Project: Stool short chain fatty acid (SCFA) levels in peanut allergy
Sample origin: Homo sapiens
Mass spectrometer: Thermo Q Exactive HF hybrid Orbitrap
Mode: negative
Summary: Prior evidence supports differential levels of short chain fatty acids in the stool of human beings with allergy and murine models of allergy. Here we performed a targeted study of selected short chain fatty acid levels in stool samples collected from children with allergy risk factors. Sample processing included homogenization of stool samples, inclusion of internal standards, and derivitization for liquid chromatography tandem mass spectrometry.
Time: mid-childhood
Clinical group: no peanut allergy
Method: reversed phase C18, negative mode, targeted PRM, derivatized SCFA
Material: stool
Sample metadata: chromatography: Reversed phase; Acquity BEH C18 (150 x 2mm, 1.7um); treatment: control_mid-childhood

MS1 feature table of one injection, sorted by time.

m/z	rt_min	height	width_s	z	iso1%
302.1008	9.89	1.4e4	3	-	-
286.0949	9.89	1.4e4	2	-	-
191.0762	9.89	1.4e4	3	-	-
280.1317	9.89	1.3e4	11	-	-
272.0793	9.89	1.3e4	1	-	-
225.0549	9.89	1.3e4	2	-	-
161.0348	9.89	1.1e4	5	-	-
197.9747	9.89	1.1e4	5	-	-
222.0518	9.91	3.3e4	4	-	-
353.8962	9.91	1.4e4	13	-	-
289.9369	9.91	1.1e4	6	-	-
187.9412	9.91	1.4e4	6	-	-
242.1760	9.91	1.2e4	3	-	-
387.0263	9.91	1.1e4	6	-	-
228.9903	9.92	1.1e4	3	-	-
255.8221	9.92	2.6e4	28	-	-
243.9468	9.92	1.5e4	3	-	-
240.9286	9.92	1.3e4	18	-	-
265.8510	9.92	1.2e4	5	-	-
162.8926	9.92	1.0e4	6	-	-
209.0038	9.93	1.1e4	8	-	-
154.9227	9.93	1.1e4	4	-	-
174.9145	9.94	1.2e4	3	-	-
275.8798	9.94	1.2e4	3	-	-
234.0520	9.94	3.8e4	4	-	-
169.8328	9.94	3.0e4	12	-	-
270.0289	9.94	1.7e4	4	-	-
325.0130	9.95	1.2e4	7	-	-
189.9230	9.96	1.2e4	4	-	-
330.1321	9.96	9.9e3	4	-	-
173.9770	9.97	4.9e4	4	-	-
244.9853	9.97	1.0e4	4	-	-
241.8823	9.97	1.4e4	19	-	-
261.8510	9.97	1.0e4	6	-	-
199.9208	9.98	1.2e4	8	-	-
268.0843	9.98	1.8e4	4	-	-
219.0521	9.98	1.8e4	8	-	-
242.0792	9.98	1.8e4	4	-	-
254.0792	9.98	1.7e4	2	-	-
266.1050	9.98	1.6e4	2	-	-
